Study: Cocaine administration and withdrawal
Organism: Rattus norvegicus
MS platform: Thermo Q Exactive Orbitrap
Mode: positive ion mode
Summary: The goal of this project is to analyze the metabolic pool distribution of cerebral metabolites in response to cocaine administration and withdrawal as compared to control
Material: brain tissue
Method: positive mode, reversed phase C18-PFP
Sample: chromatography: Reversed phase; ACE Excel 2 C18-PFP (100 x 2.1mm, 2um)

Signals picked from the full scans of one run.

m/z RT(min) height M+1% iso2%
698.7 3.23 3.7e4 - -
964.3 3.23 3.7e4 - -
947.2 3.23 3.6e4 - -
744.4 3.23 3.1e4 - -
362.3 3.23 3.0e4 - -
698.0 3.24 6.9e4 - -
764.5 3.24 4.6e4 50 -
788.6 3.24 4.2e4 - -
820.9 3.24 4.2e4 - -
740.0 3.24 3.6e4 - -
769.0 3.24 3.2e4 - -
635.9 3.24 3.1e4 - -
604.2 3.25 6.1e4 - -
941.6 3.25 6.1e4 - -
730.2 3.25 5.7e4 - -
729.2 3.25 5.6e4 - -
911.3 3.25 5.5e4 - -
922.7 3.25 4.8e4 - -
495.3 3.25 4.5e4 - -
710.4 3.25 4.5e4 - -
808.8 3.25 4.5e4 73 -
813.2 3.25 3.8e4 - -
496.3 3.25 3.5e4 - -
143.2 3.25 3.2e4 - -
947.8 3.25 3.1e4 - -
897.8 3.25 1.4e5 - -
718.4 3.25 1.4e5 - -
714.4 3.25 1.0e5 - -
911.8 3.25 1.0e5 - -
514.0 3.25 4.8e4 - -
914.4 3.25 4.8e4 - -
672.7 3.25 4.6e4 - -
724.8 3.25 4.5e4 - -
727.3 3.25 4.4e4 - -
250.2 3.25 4.2e4 - -
924.1 3.25 4.2e4 45 -
775.2 3.25 3.9e4 - -
975.0 3.25 3.6e4 45 -
716.7 3.25 3.1e4 - -
903.9 3.26 5.7e4 - -
728.1 3.26 5.5e4 - -
723.8 3.26 4.3e4 - -
812.1 3.26 4.0e4 - -
968.7 3.26 3.5e4 - -
943.5 3.26 3.4e4 - -
781.0 3.26 3.4e4 - -
905.9 3.26 3.3e4 - -
892.5 3.27 1.3e5 - -
791.2 3.27 1.2e5 - -
743.5 3.27 6.4e4 - -
747.3 3.27 5.9e4 - -
315.2 3.27 5.2e4 - -
912.2 3.27 4.5e4 83 -
223.1 3.27 4.1e4 - -
316.2 3.27 3.6e4 - -
946.7 3.27 3.4e4 - -
968.3 3.27 3.1e4 - -
746.2 3.27 7.2e4 - -
750.7 3.27 4.6e4 - -
550.2 3.27 4.1e4 - -
222.2 3.27 4.0e4 - -
749.8 3.27 3.9e4 - -
739.3 3.27 3.4e4 - -
860.8 3.28 1.4e5 45 -
162.0 3.28 6.0e4 - -
758.2 3.28 4.1e4 - -
750.2 3.28 3.9e4 - -
835.1 3.28 3.9e4 - -
206.2 3.28 3.5e4 - -
864.0 3.28 3.2e4 - -
688.6 3.29 1.2e5 28 -
623.0 3.29 1.0e5 27 -
194.1 3.29 6.8e4 - -
998.4 3.29 5.0e4 37 -
871.7 3.29 4.1e4 61 -
599.0 3.29 3.9e4 - -
221.2 3.29 3.5e4 - -
964.7 3.29 3.4e4 - -
748.9 3.29 3.1e4 - -
752.8 3.29 1.2e5 - -
683.0 3.29 5.3e4 - -
177.0 3.29 4.8e4 - -
904.2 3.29 3.9e4 - -
295.3 3.29 3.4e4 - -
901.0 3.30 1.4e5 - -
733.1 3.30 5.1e4 - -
248.1 3.30 4.4e4 - -
758.9 3.30 3.6e4 - -
866.0 3.30 3.6e4 - -
207.0 3.30 3.5e4 - -
547.2 3.30 3.3e4 - -
569.6 3.30 3.1e4 - -
740.9 3.31 1.4e5 44 -
741.6 3.31 1.4e5 - -
621.7 3.31 8.1e4 - -
195.1 3.31 8.1e4 - -
732.6 3.31 5.9e4 45 -
522.4 3.31 3.7e4 - -
780.3 3.31 3.6e4 - -
866.4 3.31 3.3e4 - -
